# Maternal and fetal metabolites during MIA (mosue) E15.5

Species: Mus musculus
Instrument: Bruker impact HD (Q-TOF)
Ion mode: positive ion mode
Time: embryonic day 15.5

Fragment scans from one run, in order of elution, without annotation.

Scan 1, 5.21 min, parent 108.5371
85.9897 <39>
86.0046 <44>
87.0040 <93>
95.0081 <100>
104.0109 <75>
106.9318 <33>
107.0182 <31>
107.0361 <44>

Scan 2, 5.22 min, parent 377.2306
84.9631 <4>
90.9670 <4>
242.0460 <4>
243.0166 <4>
301.1396 <27>
302.0836 <5>
302.1461 <7>
355.0889 <4>
375.2417 <11>
377.2295 <100>

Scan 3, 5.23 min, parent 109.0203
82.9982 <28>
86.0069 <29>
87.0034 <100>
95.0086 <58>
96.0077 <63>
98.9854 <27>
109.0164 <65>

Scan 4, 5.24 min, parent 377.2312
151.0783 <13>
256.9392 <11>
267.2101 <11>
285.2772 <13>
297.9413 <12>
300.9094 <18>
301.0818 <15>
301.1403 <40>
316.0684 <16>
377.2256 <100>

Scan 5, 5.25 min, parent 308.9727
154.9862 <23>
170.9583 <33>
188.9689 <42>
218.1497 <18>
230.9573 <24>
248.9696 <100>
250.9660 <34>
266.9878 <17>
274.0955 <71>
307.2334 <16>

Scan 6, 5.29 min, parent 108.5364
86.0106 <30>
87.0049 <100>
95.0088 <53>
96.0114 <56>
105.0193 <31>

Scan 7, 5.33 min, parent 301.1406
136.9289 <22>
154.9456 <11>
172.9528 <20>
180.9925 <10>
210.9735 <16>
228.9788 <16>
260.8258 <16>
270.1443 <10>
279.1502 <16>
301.1422 <100>

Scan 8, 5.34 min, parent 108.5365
79.0079 <31>
87.0042 <100>
95.0101 <86>
96.0090 <23>
96.9855 <34>
107.0131 <44>

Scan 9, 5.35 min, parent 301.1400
85.1043 <12>
136.9329 <32>
154.9401 <13>
172.9516 <25>
184.0715 <12>
225.1852 <15>
228.9735 <15>
240.9814 <22>
279.1644 <13>
301.1404 <100>

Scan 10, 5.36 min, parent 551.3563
104.1065 <4>
184.0759 <15>
190.0008 <3>
341.3019 <3>
465.2450 <4>
489.2910 <3>
522.2956 <3>
548.3021 <3>
548.3698 <5>
551.3555 <100>

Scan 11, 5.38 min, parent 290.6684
172.0254 <44>
173.1283 <35>
184.0767 <100>
196.9360 <36>
213.9564 <31>
223.1130 <35>
227.9759 <30>
256.0054 <52>
270.9641 <31>
287.1328 <35>

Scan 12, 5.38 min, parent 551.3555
104.1050 <16>
184.0741 <34>
240.0990 <9>
256.0032 <12>
489.2871 <6>
520.7874 <5>
524.3713 <6>
548.3668 <22>
549.3694 <5>
551.3544 <100>

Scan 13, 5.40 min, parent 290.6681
104.1093 <100>
137.1304 <84>
158.0309 <76>
199.9803 <84>
210.1990 <95>
211.0691 <66>
230.9814 <71>
231.9536 <68>
241.2176 <100>
272.9981 <79>

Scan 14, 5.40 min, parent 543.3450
86.0975 <7>
104.1080 <62>
146.9800 <13>
184.0701 <9>
212.0540 <7>
341.3060 <14>
487.2808 <78>
488.2827 <15>
506.3645 <16>
543.3453 <100>

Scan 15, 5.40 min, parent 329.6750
184.0737 <91>
214.9358 <92>
240.0970 <57>
252.9576 <71>
256.0044 <83>
274.0121 <100>
289.1521 <56>
298.1546 <51>
314.0863 <57>
320.6891 <45>

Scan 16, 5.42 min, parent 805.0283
104.1075 <77>
184.0750 <47>
341.3052 <18>
487.2879 <74>
524.3680 <69>
543.3229 <23>
546.2617 <22>
546.3005 <22>
546.3514 <86>
805.0281 <100>

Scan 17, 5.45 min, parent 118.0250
95.0093 <16>
108.9987 <22>
115.9839 <19>
116.0067 <100>
118.0253 <13>

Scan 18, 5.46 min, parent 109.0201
85.9900 <24>
86.0052 <25>
87.0057 <100>
95.0102 <43>
96.0096 <79>
96.1207 <18>
99.0156 <29>
104.0160 <28>
107.0196 <16>

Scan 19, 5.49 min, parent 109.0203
86.0077 <18>
87.0054 <70>
94.9936 <23>
95.0095 <42>
96.0086 <100>
105.0133 <14>

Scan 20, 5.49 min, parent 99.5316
87.0057 <11>
88.0243 <24>
95.0096 <100>
96.0072 <35>
97.0052 <7>
97.0260 <10>
98.0196 <14>

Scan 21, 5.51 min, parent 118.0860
103.0238 <4>
106.0239 <6>
116.0063 <24>
118.0875 <100>

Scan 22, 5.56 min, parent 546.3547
104.1068 <37>
105.1107 <7>
184.0709 <16>
341.3060 <13>
342.3082 <7>
461.2667 <13>
477.2308 <7>
487.2797 <55>
543.3494 <10>
546.3571 <100>

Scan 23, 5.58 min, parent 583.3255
155.0097 <89>
184.0751 <18>
341.3022 <100>
342.3147 <18>
421.2641 <20>
524.3745 <16>
551.6321 <14>
565.3132 <40>
581.2665 <13>
583.3257 <70>

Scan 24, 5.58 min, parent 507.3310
104.1088 <10>
123.8449 <7>
367.3178 <31>
431.0941 <7>
461.2681 <8>
462.2706 <8>
487.2849 <9>
504.3138 <32>
505.3124 <11>
507.3328 <100>

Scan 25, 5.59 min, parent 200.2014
81.0694 <6>
83.0854 <6>
97.1053 <11>
131.0332 <12>
133.0408 <5>
158.0828 <6>
158.9642 <6>
175.9822 <6>
177.9852 <8>
200.2002 <100>

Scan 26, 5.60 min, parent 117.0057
86.0057 <39>
91.9565 <28>
94.0833 <13>
117.0047 <100>

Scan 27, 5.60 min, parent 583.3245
98.9823 <25>
155.0122 <88>
156.0157 <25>
184.0753 <35>
341.3057 <100>
342.3055 <33>
421.2723 <40>
477.2291 <26>
534.2718 <23>
583.3194 <62>

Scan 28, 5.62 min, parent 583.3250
85.1037 <17>
155.0119 <67>
184.0716 <30>
268.2695 <17>
341.3041 <100>
342.2997 <13>
421.2668 <16>
495.2376 <13>
581.8203 <25>
583.3245 <57>

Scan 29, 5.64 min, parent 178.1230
86.0957 <9>
91.0567 <12>
101.0036 <73>
107.9935 <11>
119.0370 <9>
131.0009 <7>
134.9536 <10>
147.0114 <14>
147.0916 <7>
178.1192 <100>

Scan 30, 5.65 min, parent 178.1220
79.0161 <6>
101.0039 <100>
119.0482 <14>
128.0235 <4>
146.0099 <14>
147.0091 <6>
152.9680 <5>
160.1104 <6>
171.9611 <5>
178.1228 <59>

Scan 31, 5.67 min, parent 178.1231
79.0260 <14>
92.0588 <17>
100.9806 <11>
101.0032 <89>
119.0147 <15>
119.0456 <10>
147.0001 <21>
156.0356 <9>
160.0981 <13>
178.1243 <100>

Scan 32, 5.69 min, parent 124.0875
88.0225 <15>
113.9633 <4>
115.9710 <9>
124.0868 <100>

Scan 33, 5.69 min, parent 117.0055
106.9977 <86>
117.0078 <100>

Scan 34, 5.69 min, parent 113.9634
90.9468 <27>
93.9568 <34>
96.0812 <41>
113.9635 <100>

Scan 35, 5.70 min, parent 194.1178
135.0424 <6>
141.9851 <7>
162.0765 <13>
170.9550 <8>
172.9819 <7>
175.0950 <9>
176.0871 <7>
183.1079 <10>
188.9614 <10>
194.1186 <100>

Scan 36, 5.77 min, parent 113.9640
99.0206 <16>
99.9359 <8>
102.0334 <12>
108.9583 <5>
111.0188 <13>
113.9636 <100>

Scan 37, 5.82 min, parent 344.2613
95.0826 <9>
163.0757 <11>
231.0036 <10>
240.2683 <12>
241.2662 <9>
279.2244 <8>
298.2621 <11>
313.6803 <11>
327.2548 <9>
344.2643 <100>

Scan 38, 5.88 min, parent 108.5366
78.0002 <23>
86.0045 <41>
87.0047 <51>
95.0101 <78>
96.0111 <100>
98.0110 <12>
104.0090 <21>
105.0159 <29>
107.0229 <32>

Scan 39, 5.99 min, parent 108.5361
76.9986 <30>
77.9987 <37>
86.0064 <100>
87.0057 <52>
90.9475 <20>
92.0331 <21>
95.0099 <53>
96.0081 <32>
98.0132 <55>
99.0136 <21>

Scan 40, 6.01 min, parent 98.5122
76.9392 <15>
85.9743 <39>
86.0177 <7>
87.0056 <100>
88.0076 <27>
91.9453 <24>
95.0072 <18>
96.0091 <76>

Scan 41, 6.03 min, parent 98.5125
76.9999 <26>
80.0502 <26>
86.0090 <22>
87.0048 <100>
88.0239 <55>
90.9461 <21>
96.0110 <71>

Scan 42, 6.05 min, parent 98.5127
87.0053 <100>
95.0090 <37>
96.0077 <88>
97.0091 <43>

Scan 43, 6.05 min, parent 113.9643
83.0114 <14>
85.9391 <19>
90.9505 <20>
108.9622 <59>
113.9636 <100>

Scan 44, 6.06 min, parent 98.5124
77.9999 <28>
87.0040 <84>
88.0207 <15>
90.0082 <14>
90.9476 <10>
96.0097 <100>
97.0092 <11>

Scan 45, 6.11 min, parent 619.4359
137.1413 <8>
184.0732 <32>
283.0166 <9>
292.9209 <6>
341.3090 <11>
342.3071 <8>
439.3421 <7>
443.2573 <9>
535.2692 <10>
619.4379 <100>

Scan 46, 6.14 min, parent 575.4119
89.0578 <6>
136.9709 <6>
147.0323 <7>
184.0803 <10>
278.0124 <6>
316.0021 <8>
528.4984 <7>
532.0428 <6>
534.2361 <6>
575.4155 <100>

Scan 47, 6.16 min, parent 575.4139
225.0192 <8>
260.9677 <9>
318.2418 <9>
374.4257 <8>
420.4130 <10>
459.0366 <8>
537.1626 <9>
537.9661 <8>
542.4973 <8>
575.4127 <100>

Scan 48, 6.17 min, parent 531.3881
83.0893 <8>
252.9194 <7>
278.2210 <10>
287.1950 <8>
342.1321 <7>
355.1131 <8>
361.1998 <8>
408.1590 <9>
426.0771 <8>
531.3888 <100>

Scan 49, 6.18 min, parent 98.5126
87.0054 <38>
96.0099 <12>
96.5086 <12>
98.5141 <100>

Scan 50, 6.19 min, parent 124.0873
79.0237 <5>
96.0451 <5>
100.0314 <13>
106.0265 <5>
113.9595 <3>
115.9619 <4>
116.9743 <4>
124.0867 <100>

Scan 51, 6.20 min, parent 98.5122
87.0076 <60>
88.0040 <42>
96.0107 <100>
97.0121 <40>

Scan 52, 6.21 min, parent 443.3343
186.9805 <3>
294.0316 <3>
361.1282 <3>
377.2669 <3>
383.0939 <4>
397.2283 <5>
414.2318 <3>
427.2388 <3>
441.1734 <4>
443.3383 <100>

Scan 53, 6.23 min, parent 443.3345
90.9760 <6>
215.9874 <6>
337.2060 <10>
342.9555 <6>
383.3271 <6>
399.1422 <6>
402.0884 <7>
404.1506 <6>
423.2180 <7>
443.3346 <100>

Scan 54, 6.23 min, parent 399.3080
75.0451 <7>
97.1005 <9>
169.1010 <5>
204.9091 <4>
236.1264 <7>
300.3046 <4>
320.2272 <5>
382.3227 <5>
387.7127 <5>
399.3100 <100>

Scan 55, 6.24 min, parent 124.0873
90.9480 <5>
91.0317 <7>
99.9476 <5>
113.9606 <6>
124.0885 <100>

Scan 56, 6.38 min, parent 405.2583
149.0374 <14>
183.1026 <12>
188.1071 <10>
239.1455 <14>
288.9532 <10>
326.0226 <10>
341.8589 <16>
368.2780 <11>
403.3013 <12>
405.2596 <100>

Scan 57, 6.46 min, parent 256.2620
77.0041 <40>
162.0952 <84>
174.9086 <72>
190.9288 <43>
194.9844 <64>
196.9615 <100>
197.9705 <41>
199.0964 <62>
201.0235 <66>
225.0865 <47>

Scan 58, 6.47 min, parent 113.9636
90.9472 <29>
91.0301 <5>
96.0870 <8>
100.0051 <12>
108.0106 <10>
112.0146 <14>
113.9637 <100>

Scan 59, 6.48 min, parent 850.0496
176.0318 <11>
184.0764 <11>
269.1221 <11>
337.2288 <14>
350.9119 <11>
562.8198 <11>
808.0009 <100>
809.0153 <22>
813.2191 <15>
850.0434 <46>

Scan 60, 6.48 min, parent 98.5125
86.0025 <100>
86.0277 <38>
87.0049 <92>
90.9510 <23>
96.0100 <86>

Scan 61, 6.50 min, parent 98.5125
87.0050 <100>
95.0100 <59>
95.9882 <35>
96.0074 <30>

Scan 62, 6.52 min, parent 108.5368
78.0012 <16>
86.0042 <15>
87.0039 <51>
95.0104 <43>
95.0300 <22>
95.0503 <7>
96.0087 <100>
97.9559 <14>
98.0169 <40>
100.0148 <16>

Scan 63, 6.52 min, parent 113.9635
90.9489 <80>
108.9570 <18>
113.9619 <100>

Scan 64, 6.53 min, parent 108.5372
77.9975 <26>
87.0062 <100>
88.0225 <27>
95.0113 <53>
96.0051 <58>
98.0147 <19>

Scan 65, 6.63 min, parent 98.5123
77.9985 <30>
87.0044 <100>
90.9495 <18>
95.0110 <34>
97.0042 <36>

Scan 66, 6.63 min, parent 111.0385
78.0009 <51>
87.0045 <98>
87.0303 <26>
88.0250 <47>
89.0044 <30>
96.0096 <100>
97.0275 <38>
99.0153 <71>
105.0148 <29>
107.0149 <22>

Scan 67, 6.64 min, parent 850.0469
227.1742 <15>
249.1622 <17>
307.0838 <15>
386.8218 <16>
523.2345 <18>
604.2740 <15>
675.9886 <27>
808.0087 <100>
809.0215 <21>
850.0430 <48>

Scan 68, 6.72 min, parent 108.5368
87.0065 <55>
88.0065 <51>
88.0240 <36>
95.0121 <39>
95.0339 <51>
95.9885 <100>
96.0063 <42>
100.9413 <34>
102.0399 <66>
104.0176 <49>

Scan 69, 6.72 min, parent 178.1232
91.0570 <11>
101.0040 <32>
119.0478 <21>
132.1007 <10>
134.9611 <9>
140.9943 <7>
150.9545 <6>
159.0471 <13>
178.1239 <100>

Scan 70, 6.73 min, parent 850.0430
322.0299 <14>
339.9461 <13>
388.2625 <14>
486.2185 <14>
497.5804 <15>
498.2313 <14>
577.0172 <14>
675.9880 <17>
807.9966 <100>
850.0501 <35>

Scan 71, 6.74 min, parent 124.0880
79.0165 <2>
84.0461 <4>
99.9464 <7>
100.0358 <5>
113.0330 <3>
113.9632 <6>
124.0870 <100>

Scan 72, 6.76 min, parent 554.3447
104.1069 <19>
106.0505 <38>
184.0712 <23>
369.3336 <100>
370.3394 <33>
382.3325 <19>
449.3028 <14>
534.3911 <13>
552.4029 <57>
554.3480 <66>

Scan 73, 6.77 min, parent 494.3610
87.0471 <9>
198.0523 <9>
225.8654 <11>
286.1144 <11>
322.3505 <100>
331.2242 <14>
362.2142 <9>
415.2477 <10>
468.8789 <11>
494.3626 <92>

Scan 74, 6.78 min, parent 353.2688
95.0171 <9>
147.0823 <12>
179.0346 <10>
182.0478 <8>
313.2839 <10>
331.1212 <11>
331.3018 <46>
351.2037 <12>
351.2410 <11>
353.2662 <100>

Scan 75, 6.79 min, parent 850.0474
212.9146 <14>
414.8900 <14>
444.7803 <14>
519.1952 <15>
801.4019 <13>
807.9990 <100>
809.0214 <24>
819.7004 <14>
847.9358 <12>
850.0568 <49>

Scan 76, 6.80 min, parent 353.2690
131.0898 <15>
153.1634 <16>
155.1886 <13>
204.0540 <14>
244.0812 <14>
300.1460 <16>
316.1050 <18>
331.3055 <39>
351.2253 <42>
353.2642 <100>

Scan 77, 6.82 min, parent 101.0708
79.0157 <18>
87.9437 <5>
88.0243 <47>
88.1249 <11>
97.0306 <18>
98.0109 <10>
101.0723 <100>

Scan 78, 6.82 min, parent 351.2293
101.0432 <9>
119.0862 <11>
146.0463 <9>
175.0414 <11>
196.0588 <14>
242.0724 <10>
316.1037 <35>
320.1918 <10>
349.1920 <11>
351.2317 <100>

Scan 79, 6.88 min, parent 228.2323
83.0846 <5>
93.0685 <5>
135.1202 <5>
159.0080 <6>
167.0896 <7>
189.0083 <8>
202.8289 <5>
207.0896 <5>
211.0895 <5>
228.2338 <100>

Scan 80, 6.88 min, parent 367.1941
119.0863 <4>
162.9727 <3>
197.0192 <3>
202.1171 <4>
249.0824 <4>
253.0768 <4>
259.1690 <4>
267.0257 <4>
365.1375 <18>
367.1935 <100>

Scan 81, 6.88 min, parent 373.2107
79.0192 <11>
133.0991 <17>
154.9462 <20>
164.9954 <18>
179.1833 <11>
293.9467 <14>
329.1970 <27>
331.2081 <12>
360.2907 <14>
373.2070 <100>

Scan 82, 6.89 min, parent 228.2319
90.9757 <2>
121.0997 <3>
163.9359 <3>
166.9725 <2>
175.1464 <4>
184.0352 <4>
196.1243 <4>
210.2208 <2>
228.2310 <100>

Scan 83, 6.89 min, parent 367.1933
121.0320 <8>
154.9860 <16>
274.0859 <9>
299.1964 <8>
314.3704 <9>
334.1289 <12>
334.2801 <7>
355.3797 <10>
365.1314 <19>
367.1953 <100>

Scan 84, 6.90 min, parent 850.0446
199.1122 <11>
263.1646 <10>
321.9916 <10>
367.1996 <23>
471.9519 <11>
675.9812 <11>
808.0015 <100>
828.5544 <10>
845.4947 <10>
850.0457 <55>

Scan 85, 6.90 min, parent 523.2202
156.0444 <12>
175.1202 <12>
184.0707 <22>
217.0356 <11>
270.0827 <12>
367.1939 <100>
368.1954 <13>
445.2132 <18>
453.8009 <14>
498.4921 <12>

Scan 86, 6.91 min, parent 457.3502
105.0453 <9>
167.0206 <8>
316.6837 <9>
329.9329 <8>
367.1883 <22>
379.1322 <8>
383.1595 <15>
411.2672 <11>
412.8632 <9>
457.3466 <100>

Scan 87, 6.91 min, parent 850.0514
212.0984 <11>
267.9082 <8>
601.5618 <11>
629.2018 <9>
635.9668 <12>
675.9844 <21>
807.9238 <10>
808.0071 <100>
809.0057 <14>
850.0565 <31>

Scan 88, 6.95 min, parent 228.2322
83.0878 <4>
97.0996 <3>
102.0061 <2>
126.1607 <2>
154.9075 <2>
186.9871 <3>
204.9622 <3>
217.1429 <2>
223.1477 <2>
228.2330 <100>

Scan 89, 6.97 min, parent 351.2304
75.0286 <19>
79.0205 <13>
124.0497 <15>
136.9721 <17>
196.0600 <13>
216.0234 <18>
257.1442 <12>
349.1688 <15>
349.2119 <100>
351.2268 <69>

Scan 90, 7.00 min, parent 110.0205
77.9996 <24>
87.0031 <92>
88.0020 <25>
88.0225 <19>
95.0302 <21>
95.9787 <27>
96.0079 <100>
98.0161 <64>
99.0142 <85>
108.0141 <23>

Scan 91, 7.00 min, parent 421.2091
153.0004 <7>
202.0350 <7>
343.1956 <100>
344.1958 <13>
358.1676 <9>
361.2058 <40>
362.2112 <15>
363.2162 <7>
419.2586 <11>
421.2123 <19>

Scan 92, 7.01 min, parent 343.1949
107.0239 <12>
138.8495 <9>
139.0479 <10>
163.1407 <9>
241.0838 <10>
263.0966 <9>
296.2917 <9>
340.3209 <9>
341.2401 <10>
343.1985 <100>

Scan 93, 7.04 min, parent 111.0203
87.0054 <94>
88.0238 <11>
91.9469 <12>
96.0115 <100>
98.0076 <13>
99.0133 <14>
99.9654 <11>
100.0247 <13>
101.0151 <18>
106.0156 <14>

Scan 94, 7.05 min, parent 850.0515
151.1457 <11>
218.0315 <11>
247.0167 <12>
489.2899 <11>
563.9718 <13>
654.8575 <12>
676.9747 <12>
808.0065 <100>
809.0127 <18>
850.0515 <53>

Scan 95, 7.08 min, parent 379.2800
79.0211 <5>
101.0026 <16>
135.0823 <6>
137.0586 <5>
149.0184 <5>
242.1433 <6>
337.2050 <13>
352.1712 <8>
354.1902 <6>
379.2845 <100>

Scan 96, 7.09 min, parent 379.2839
136.9569 <9>
173.9829 <8>
216.9702 <7>
219.0609 <8>
241.0783 <9>
276.0854 <7>
303.2278 <17>
336.1715 <11>
355.2156 <9>
379.2790 <100>

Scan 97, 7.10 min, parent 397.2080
135.0120 <9>
171.0154 <8>
227.9832 <8>
286.9436 <8>
319.1886 <30>
337.2050 <100>
338.2114 <25>
340.3920 <8>
355.2184 <21>
397.2054 <20>

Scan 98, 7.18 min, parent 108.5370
86.0043 <77>
87.0014 <52>
95.0129 <100>
98.0138 <45>
105.0201 <57>
106.0347 <58>
106.9379 <37>
107.0191 <62>

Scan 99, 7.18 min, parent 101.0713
79.0196 <8>
84.0798 <16>
88.0242 <23>
89.0030 <6>
90.9470 <5>
97.0295 <34>
101.0722 <100>

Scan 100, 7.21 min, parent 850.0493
222.0955 <8>
344.2878 <7>
559.2741 <9>
568.0927 <7>
616.5960 <8>
779.9406 <7>
786.7531 <7>
808.0040 <100>
810.0045 <7>
812.5220 <12>
